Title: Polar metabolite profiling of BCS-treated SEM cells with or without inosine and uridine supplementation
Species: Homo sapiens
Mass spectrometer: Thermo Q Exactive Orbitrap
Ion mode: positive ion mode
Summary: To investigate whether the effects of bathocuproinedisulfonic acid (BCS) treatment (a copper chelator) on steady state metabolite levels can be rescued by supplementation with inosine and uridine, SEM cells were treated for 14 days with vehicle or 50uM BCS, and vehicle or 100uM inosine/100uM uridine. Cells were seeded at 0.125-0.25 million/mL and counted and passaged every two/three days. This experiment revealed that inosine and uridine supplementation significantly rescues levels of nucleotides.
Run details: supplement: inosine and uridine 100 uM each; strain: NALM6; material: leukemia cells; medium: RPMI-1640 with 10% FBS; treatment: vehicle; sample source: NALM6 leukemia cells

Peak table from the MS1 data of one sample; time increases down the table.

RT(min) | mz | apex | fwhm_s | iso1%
4.93 | 283.078 | 1.9e5 | 66 | -
4.93 | 251.046 | 1.3e5 | 13 | -
4.93 | 179.064 | 1.1e5 | 65 | -
4.93 | 183.076 | 9.9e4 | 21 | -
4.93 | 468.389 | 9.7e4 | 9 | -
4.93 | 163.112 | 9.1e4 | 7 | -
4.93 | 368.315 | 8.9e4 | 16 | -
4.93 | 378.169 | 8.0e4 | 14 | -
4.95 | 117.085 | 2.7e5 | 30 | -
4.95 | 87.623 | 1.4e5 | 43 | -
4.95 | 162.112 | 1.2e5 | 45 | -
4.95 | 413.022 | 9.4e4 | 15 | -
4.95 | 218.102 | 8.9e4 | 10 | -
4.95 | 466.907 | 8.3e4 | 8 | -
4.97 | 189.123 | 3.4e5 | 24 | -
4.97 | 532.384 | 3.0e5 | 170 | 33
4.97 | 186.095 | 1.7e5 | 53 | -
4.97 | 242.175 | 1.5e5 | 40 | -
4.97 | 158.076 | 1.4e5 | 18 | -
4.97 | 771.607 | 1.2e5 | 48 | -
4.97 | 410.373 | 8.8e4 | 9 | -
4.97 | 188.128 | 8.6e4 | 14 | -
4.97 | 381.170 | 8.2e4 | 13 | -
4.97 | 144.102 | 8.2e4 | 7 | -
4.97 | 111.059 | 7.4e4 | 10 | -
4.99 | 104.053 | 8.4e5 | 22 | -
4.99 | 115.061 | 9.8e4 | 12 | -
4.99 | 756.551 | 8.1e4 | 15 | -
5.01 | 107.065 | 2.1e5 | 21 | -
5.01 | 163.071 | 1.4e5 | 21 | -
5.01 | 159.092 | 1.4e5 | 15 | -
5.01 | 164.055 | 1.2e5 | 21 | -
5.01 | 202.180 | 1.2e5 | 103 | -
5.01 | 614.483 | 1.1e5 | 15 | -
5.01 | 113.071 | 9.7e4 | 35 | -
5.01 | 87.511 | 8.8e4 | 28 | -
5.03 | 156.066 | 3.3e5 | 9 | -
5.03 | 156.066 | 3.1e5 | 53 | -
5.03 | 157.071 | 2.8e5 | 20 | -
5.03 | 155.075 | 2.2e5 | 17 | -
5.03 | 172.067 | 1.5e5 | 13 | -
5.03 | 815.696 | 1.2e5 | 33 | -
5.03 | 147.080 | 1.1e5 | 84 | -
5.03 | 157.078 | 1.1e5 | 12 | -
5.03 | 256.227 | 1.1e5 | 16 | -
5.03 | 314.181 | 9.5e4 | 10 | -
5.03 | 150.052 | 8.7e4 | 7 | -
5.03 | 294.115 | 8.2e4 | 5 | -
5.03 | 138.043 | 8.1e4 | 6 | -
5.05 | 127.073 | 9.3e5 | 20 | -
5.05 | 140.044 | 4.3e5 | 22 | -
5.05 | 237.196 | 3.6e5 | 53 | -
5.05 | 216.087 | 1.8e5 | 40 | -
5.05 | 118.065 | 1.6e5 | 45 | -
5.05 | 665.464 | 1.3e5 | 66 | -
5.05 | 298.096 | 1.2e5 | 20 | -
5.05 | 90.547 | 1.2e5 | 12 | -
5.05 | 681.482 | 1.2e5 | 18 | -
5.05 | 236.149 | 1.1e5 | 21 | -
5.05 | 204.134 | 1.1e5 | 18 | -
5.05 | 242.284 | 9.1e4 | 10 | -
5.07 | 146.060 | 1.5e5 | 20 | -
5.07 | 198.104 | 1.2e5 | 23 | -
5.07 | 151.058 | 1.2e5 | 13 | -
5.07 | 276.088 | 1.2e5 | 17 | -
5.07 | 297.134 | 1.1e5 | 73 | -
5.07 | 371.315 | 1.1e5 | 104 | -
5.07 | 132.081 | 9.5e4 | 8 | -
5.07 | 340.348 | 8.8e4 | 9 | -
5.09 | 204.106 | 2.3e5 | 24 | -
5.09 | 87.399 | 1.6e5 | 44 | -
5.09 | 548.504 | 1.3e5 | 76 | -
5.09 | 814.686 | 1.3e5 | 61 | -
5.09 | 144.081 | 1.2e5 | 18 | -
5.09 | 147.092 | 1.1e5 | 37 | -
5.09 | 319.065 | 9.7e4 | 10 | -
5.09 | 198.087 | 8.6e4 | 10 | -
5.09 | 421.960 | 8.5e4 | 9 | -
5.11 | 88.076 | 9.0e5 | 28 | -
5.11 | 156.079 | 1.6e5 | 15 | -
5.11 | 413.776 | 1.5e5 | 14 | -
5.11 | 87.623 | 1.3e5 | 47 | -
5.11 | 702.538 | 1.3e5 | 27 | -
5.11 | 210.124 | 1.2e5 | 17 | -
5.11 | 190.071 | 1.2e5 | 50 | -
5.11 | 156.020 | 1.1e5 | 15 | -
5.11 | 138.091 | 1.1e5 | 7 | -
5.11 | 133.079 | 8.5e4 | 37 | -
5.11 | 173.132 | 8.2e4 | 7 | -
5.11 | 692.557 | 7.6e4 | 15 | -
5.11 | 128.107 | 7.5e4 | 15 | -
5.12 | 71.939 | 2.4e5 | 40 | -
5.12 | 219.057 | 1.7e5 | 78 | -
5.12 | 570.457 | 1.4e5 | 99 | -
5.12 | 815.464 | 1.1e5 | 52 | -
5.12 | 368.315 | 8.6e4 | 21 | -
5.12 | 308.279 | 8.2e4 | 7 | -
5.14 | 136.022 | 2.4e5 | 176 | -
5.14 | 380.984 | 1.3e5 | 73 | -
5.14 | 506.257 | 1.3e5 | 66 | -
5.14 | 175.148 | 1.2e5 | 59 | -
5.14 | 294.154 | 1.1e5 | 50 | -
5.14 | 396.199 | 1.1e5 | 25 | -
5.14 | 123.080 | 8.5e4 | 10 | -
5.14 | 176.128 | 7.7e4 | 10 | -
5.14 | 367.268 | 7.3e4 | 12 | -
5.16 | 138.055 | 2.3e5 | 37 | -
5.16 | 128.101 | 1.2e5 | 42 | -
5.16 | 353.324 | 1.2e5 | 35 | -
5.16 | 122.081 | 1.1e5 | 30 | -
5.18 | 203.175 | 1.6e5 | 25 | -
5.18 | 305.268 | 1.3e5 | 53 | -
5.18 | 537.192 | 1.3e5 | 43 | -
5.18 | 203.062 | 1.1e5 | 60 | -
5.18 | 418.948 | 8.1e4 | 16 | -
5.20 | 576.410 | 2.8e5 | 168 | -
5.20 | 422.337 | 1.9e5 | 67 | -
5.20 | 90.547 | 1.2e5 | 10 | -
5.20 | 403.118 | 1.1e5 | 46 | -
5.20 | 248.093 | 9.8e4 | 8 | -
5.20 | 337.031 | 8.7e4 | 18 | -
5.22 | 132.065 | 1.0e5 | 29 | -
5.22 | 326.253 | 9.1e4 | 13 | -
5.22 | 155.045 | 8.2e4 | 13 | -
5.22 | 290.240 | 8.1e4 | 8 | -
5.22 | 161.092 | 7.6e4 | 25 | -
5.22 | 156.102 | 7.4e4 | 9 | -
5.22 | 137.065 | 7.2e4 | 10 | -
5.24 | 204.087 | 6.1e5 | 63 | -
5.24 | 351.010 | 2.0e5 | 59 | -
5.24 | 86.060 | 1.4e5 | 73 | -
5.24 | 172.141 | 1.3e5 | 137 | -
5.24 | 113.023 | 1.0e5 | 37 | -
5.24 | 267.083 | 9.3e4 | 16 | -
5.24 | 614.483 | 9.2e4 | 53 | -
5.24 | 748.577 | 8.1e4 | 28 | -
5.26 | 168.011 | 2.8e5 | 68 | -
5.26 | 517.041 | 2.7e5 | 32 | -
5.26 | 134.081 | 2.2e5 | 27 | -
5.26 | 160.060 | 1.8e5 | 36 | -
5.26 | 119.085 | 1.7e5 | 44 | -
5.26 | 120.070 | 1.4e5 | 32 | -
5.26 | 398.010 | 1.4e5 | 72 | -
5.26 | 314.146 | 1.3e5 | 60 | -
5.26 | 602.001 | 1.0e5 | 15 | -
5.26 | 198.043 | 9.0e4 | 14 | -
5.26 | 381.170 | 8.3e4 | 6 | -
5.28 | 775.638 | 1.2e5 | 53 | -
5.28 | 150.112 | 1.1e5 | 80 | -
5.28 | 294.115 | 1.1e5 | 53 | -
5.28 | 217.071 | 1.1e5 | 31 | -
5.28 | 137.071 | 9.0e4 | 13 | -
5.28 | 254.108 | 8.9e4 | 10 | -
5.28 | 492.985 | 7.5e4 | 15 | -
5.30 | 253.128 | 9.8e4 | 21 | -
5.30 | 183.076 | 8.0e4 | 24 | -
5.32 | 244.093 | 1.4e5 | 22 | -
5.32 | 173.056 | 1.4e5 | 29 | -
5.32 | 217.082 | 1.1e5 | 31 | -
5.32 | 191.143 | 7.5e4 | 13 | -
5.34 | 90.547 | 1.4e5 | 13 | -
5.34 | 126.055 | 1.1e5 | 44 | -
5.34 | 418.007 | 1.1e5 | 17 | -
5.34 | 152.047 | 8.1e4 | 9 | -
5.36 | 194.102 | 3.8e5 | 21 | -
5.36 | 305.102 | 1.9e5 | 15 | -
5.36 | 122.070 | 1.7e5 | 39 | -
5.36 | 125.090 | 1.3e5 | 10 | -
5.36 | 216.196 | 1.1e5 | 31 | -
5.36 | 247.088 | 1.1e5 | 21 | -
5.36 | 160.097 | 1.0e5 | 60 | -
5.36 | 380.337 | 9.0e4 | 17 | -
5.36 | 512.415 | 9.0e4 | 9 | -
5.36 | 331.222 | 8.5e4 | 13 | -
5.36 | 235.081 | 8.1e4 | 22 | -
5.36 | 795.607 | 7.4e4 | 15 | -
5.37 | 498.027 | 1.6e5 | 39 | -
5.37 | 102.091 | 1.3e5 | 82 | -
5.37 | 413.022 | 1.1e5 | 52 | -
5.37 | 158.081 | 1.0e5 | 16 | -
5.37 | 184.060 | 8.9e4 | 8 | -
5.37 | 155.045 | 7.7e4 | 9 | -
5.39 | 306.098 | 7.5e5 | 16 | -
5.39 | 141.066 | 5.6e5 | 24 | -
5.39 | 129.102 | 5.5e5 | 29 | -
5.39 | 288.088 | 1.6e5 | 15 | -
5.39 | 130.061 | 1.6e5 | 54 | -
5.39 | 102.082 | 1.2e5 | 30 | -
5.39 | 120.100 | 1.0e5 | 25 | -
5.39 | 124.039 | 8.0e4 | 21 | -
5.41 | 232.081 | 3.8e5 | 51 | -
5.41 | 144.175 | 1.8e5 | 30 | -
5.41 | 104.059 | 1.5e5 | 31 | -
5.41 | 328.109 | 9.9e4 | 69 | -
5.41 | 681.481 | 9.6e4 | 46 | -
5.41 | 269.211 | 9.4e4 | 14 | -
5.41 | 326.253 | 8.6e4 | 21 | -
5.43 | 72.044 | 5.4e5 | 44 | -
5.43 | 159.076 | 4.2e5 | 22 | -
5.43 | 158.117 | 1.7e5 | 25 | -
5.43 | 85.028 | 1.2e5 | 46 | -
5.43 | 232.154 | 1.1e5 | 14 | -
5.43 | 290.240 | 9.0e4 | 6 | -
5.43 | 353.324 | 8.8e4 | 6 | -
5.43 | 169.086 | 6.8e4 | 9 | -
5.45 | 337.031 | 8.2e4 | 8 | -
5.45 | 130.164 | 7.6e4 | 13 | -
5.45 | 448.233 | 7.4e4 | 10 | -
5.47 | 138.076 | 7.4e5 | 35 | -
5.47 | 90.055 | 5.8e5 | 30 | -
5.47 | 148.097 | 4.7e5 | 30 | -
5.47 | 176.092 | 3.5e5 | 24 | -
5.47 | 277.199 | 7.8e4 | 10 | -
5.47 | 428.384 | 6.9e4 | 12 | -
5.49 | 104.071 | 7.0e5 | 28 | -
5.49 | 102.058 | 2.5e5 | 17 | -
5.49 | 350.326 | 1.5e5 | 77 | -
5.49 | 414.223 | 7.3e4 | 5 | -
5.51 | 364.989 | 4.6e5 | 73 | -
5.51 | 144.138 | 2.1e5 | 58 | -
5.51 | 102.051 | 2.0e5 | 18 | -
5.51 | 120.061 | 1.6e5 | 46 | -
5.51 | 421.960 | 9.3e4 | 20 | -
5.53 | 548.010 | 5.0e5 | 36 | -
5.53 | 130.086 | 4.6e5 | 25 | -
5.53 | 119.081 | 4.1e5 | 37 | -
5.53 | 74.060 | 3.2e5 | 39 | -
5.53 | 102.027 | 1.8e5 | 12 | -
5.53 | 142.123 | 1.4e5 | 63 | -
5.53 | 413.779 | 1.4e5 | 9 | -
5.53 | 120.030 | 1.3e5 | 10 | -
5.53 | 103.052 | 1.2e5 | 28 | -
5.53 | 379.972 | 1.1e5 | 9 | -
5.53 | 798.634 | 1.0e5 | 17 | -
5.53 | 544.034 | 9.7e4 | 16 | -
5.53 | 245.077 | 8.3e4 | 20 | -
5.53 | 237.170 | 8.0e4 | 9 | -
5.53 | 550.006 | 7.9e4 | 9 | -
5.53 | 172.116 | 7.4e4 | 8 | -
5.53 | 350.305 | 6.6e4 | 7 | -
5.55 | 276.071 | 3.3e5 | 23 | -
5.55 | 155.154 | 1.9e5 | 16 | -
5.55 | 752.513 | 1.1e5 | 86 | -
5.55 | 144.085 | 1.1e5 | 22 | -
5.55 | 251.046 | 1.1e5 | 10 | -
5.55 | 477.950 | 9.7e4 | 32 | -
5.55 | 120.101 | 9.7e4 | 12 | -
5.55 | 121.062 | 9.1e4 | 29 | -
5.55 | 211.180 | 8.6e4 | 29 | -
5.55 | 123.080 | 8.5e4 | 23 | -
5.55 | 381.170 | 7.4e4 | 13 | -
5.57 | 448.233 | 5.7e4 | 7 | -
5.59 | 179.126 | 3.4e5 | 37 | -
5.59 | 549.013 | 1.2e5 | 33 | -
5.59 | 209.102 | 1.1e5 | 6 | -
5.59 | 370.279 | 1.0e5 | 16 | -
5.59 | 149.060 | 9.9e4 | 27 | -
5.59 | 537.192 | 9.8e4 | 18 | -
5.59 | 172.170 | 8.6e4 | 10 | -
5.59 | 240.152 | 7.6e4 | 17 | -
5.61 | 320.078 | 3.1e5 | 46 | -
5.61 | 208.118 | 6.7e4 | 7 | -
5.61 | 702.537 | 6.7e4 | 7 | -
5.63 | 210.061 | 4.1e5 | 23 | -
5.63 | 294.081 | 3.4e5 | 16 | -
5.63 | 215.066 | 1.9e5 | 21 | -
5.63 | 258.060 | 1.2e5 | 18 | -
5.63 | 187.108 | 9.4e4 | 20 | -
5.64 | 146.045 | 3.2e5 | 21 | -
5.64 | 147.092 | 1.0e5 | 33 | -
5.64 | 164.055 | 9.6e4 | 17 | -
5.64 | 217.118 | 8.7e4 | 33 | -
5.64 | 319.081 | 8.5e4 | 33 | -
5.64 | 267.083 | 8.4e4 | 24 | -
5.64 | 206.066 | 7.8e4 | 7 | -
5.66 | 152.057 | 7.0e5 | 23 | -
5.66 | 222.092 | 1.1e5 | 10 | -
5.66 | 414.229 | 9.2e4 | 27 | -
5.66 | 331.222 | 6.7e4 | 12 | -
5.66 | 173.056 | 6.4e4 | 8 | -
5.68 | 182.190 | 5.6e5 | 20 | 15
5.68 | 410.073 | 2.7e5 | 13 | -
5.68 | 185.165 | 2.7e5 | 17 | -
5.68 | 156.102 | 2.6e5 | 18 | -
5.68 | 134.118 | 2.3e5 | 18 | -
5.68 | 191.103 | 1.6e5 | 39 | -
5.68 | 152.034 | 9.8e4 | 15 | -
5.68 | 139.050 | 8.3e4 | 20 | -
5.68 | 200.184 | 7.7e4 | 22 | -
5.68 | 293.097 | 7.7e4 | 8 | -
5.68 | 248.076 | 7.5e4 | 12 | -
5.68 | 274.274 | 7.2e4 | 31 | -
5.70 | 233.076 | 4.9e5 | 69 | -
5.70 | 338.088 | 1.3e5 | 22 | -
5.70 | 658.509 | 8.5e4 | 10 | -
5.70 | 291.252 | 7.2e4 | 12 | -
5.72 | 72.081 | 9.1e5 | 21 | -
5.72 | 240.050 | 1.3e5 | 21 | -
5.72 | 414.042 | 9.1e4 | 12 | -
5.72 | 175.043 | 8.6e4 | 12 | -
5.72 | 180.050 | 6.7e4 | 8 | -
5.74 | 123.097 | 2.7e5 | 21 | -
5.74 | 247.088 | 1.0e5 | 14 | -
5.74 | 186.124 | 8.1e4 | 14 | -
5.74 | 155.107 | 7.4e4 | 15 | -
5.74 | 428.384 | 7.1e4 | 9 | -
5.74 | 76.088 | 6.9e4 | 12 | -
5.76 | 450.933 | 6.8e5 | 33 | 14
5.76 | 241.154 | 5.9e5 | 27 | 15
5.76 | 71.939 | 1.8e5 | 9 | -
5.76 | 116.079 | 1.8e5 | 5 | -
5.76 | 520.072 | 1.0e5 | 9 | -
5.76 | 533.388 | 9.5e4 | 20 | -
5.76 | 815.633 | 7.6e4 | 9 | -
5.76 | 552.045 | 7.1e4 | 10 | -
5.78 | 166.072 | 6.3e5 | 25 | -
5.78 | 116.066 | 6.1e5 | 6 | -
5.78 | 354.248 | 1.1e5 | 15 | -
5.78 | 461.207 | 1.1e5 | 57 | -
5.78 | 269.211 | 7.7e4 | 21 | -
5.80 | 116.066 | 7.2e5 | 6 | -
5.80 | 116.036 | 5.1e5 | 6 | -
5.80 | 173.165 | 3.5e5 | 14 | -
5.80 | 188.128 | 1.3e5 | 52 | -
5.80 | 466.907 | 1.3e5 | 18 | -
5.80 | 424.363 | 1.2e5 | 82 | -
5.80 | 108.044 | 1.1e5 | 33 | -
5.80 | 163.111 | 8.7e4 | 29 | -
5.80 | 146.154 | 8.5e4 | 18 | -
5.80 | 396.979 | 7.5e4 | 10 | -
5.80 | 299.161 | 5.9e4 | 7 | -
5.82 | 132.138 | 3.1e5 | 13 | -
5.82 | 414.029 | 1.3e5 | 15 | -
5.82 | 691.994 | 1.0e5 | 30 | -
5.82 | 367.268 | 7.2e4 | 15 | -
5.82 | 138.091 | 7.0e4 | 27 | -
5.82 | 158.117 | 6.8e4 | 8 | -
5.84 | 280.162 | 1.0e5 | 38 | -
5.84 | 133.079 | 1.0e5 | 35 | -
5.84 | 109.076 | 9.3e4 | 8 | -
5.84 | 489.361 | 7.6e4 | 9 | -
5.84 | 745.556 | 7.5e4 | 13 | -
5.84 | 175.148 | 7.2e4 | 7 | -
5.84 | 512.415 | 7.1e4 | 23 | -
5.84 | 122.049 | 7.1e4 | 14 | -
5.86 | 482.405 | 2.3e5 | 126 | -
5.86 | 166.107 | 1.5e5 | 20 | -
5.86 | 170.096 | 1.3e5 | 23 | -
5.86 | 396.199 | 1.2e5 | 38 | -
5.86 | 213.160 | 1.1e5 | 67 | -
5.86 | 153.066 | 6.7e4 | 5 | -
5.88 | 116.063 | 2.9e5 | 28 | -
5.88 | 116.061 | 2.6e5 | 12 | -
5.88 | 242.222 | 1.9e5 | 20 | -
5.88 | 284.098 | 1.9e5 | 35 | -
5.88 | 122.080 | 1.5e5 | 23 | -
5.88 | 209.077 | 8.3e4 | 31 | -
5.88 | 144.102 | 7.7e4 | 15 | -
5.88 | 84.620 | 6.7e4 | 13 | -
5.89 | 242.124 | 4.2e5 | 21 | -
5.89 | 128.143 | 4.1e5 | 13 | -
5.89 | 518.369 | 1.6e5 | 23 | -
5.89 | 261.131 | 1.2e5 | 51 | -
5.89 | 869.942 | 9.3e4 | 22 | -
5.89 | 290.240 | 9.1e4 | 17 | -
5.89 | 171.185 | 5.4e4 | 10 | -
5.89 | 502.003 | 5.2e4 | 8 | -
5.91 | 544.015 | 2.5e5 | 17 | -
5.91 | 483.408 | 1.0e5 | 9 | -
5.91 | 506.347 | 9.4e4 | 14 | -
5.91 | 468.389 | 9.0e4 | 23 | -
5.91 | 121.087 | 8.1e4 | 13 | -
5.91 | 291.252 | 7.1e4 | 7 | -
5.91 | 196.060 | 6.4e4 | 13 | -
5.91 | 109.063 | 6.1e4 | 10 | -
5.93 | 116.037 | 9.7e5 | 12 | -
5.93 | 117.068 | 7.3e5 | 33 | -
5.93 | 116.079 | 3.4e5 | 14 | -
5.93 | 778.515 | 2.5e5 | 21 | 61
5.93 | 71.939 | 1.5e5 | 5 | -
5.93 | 331.209 | 1.1e5 | 27 | -
5.93 | 95.060 | 6.9e4 | 7 | -
5.93 | 222.093 | 6.0e4 | 12 | -
5.95 | 75.076 | 9.1e5 | 30 | -
5.95 | 121.081 | 6.4e5 | 30 | -
5.95 | 229.154 | 2.3e5 | 30 | -
5.95 | 501.390 | 2.2e5 | 15 | 36
5.95 | 428.083 | 2.0e5 | 5 | -
5.95 | 512.042 | 1.4e5 | 21 | -
5.95 | 206.077 | 1.4e5 | 25 | -
5.95 | 179.064 | 1.1e5 | 28 | -
5.95 | 112.076 | 1.1e5 | 5 | -
5.95 | 514.314 | 1.0e5 | 17 | -
5.95 | 199.107 | 8.5e4 | 7 | -
5.97 | 118.123 | 2.9e5 | 14 | -
5.97 | 425.287 | 2.3e5 | 72 | -
5.97 | 438.378 | 2.2e5 | 148 | -
5.97 | 159.149 | 1.5e5 | 12 | -
5.97 | 81.045 | 1.5e5 | 54 | -
5.97 | 119.085 | 1.3e5 | 15 | -
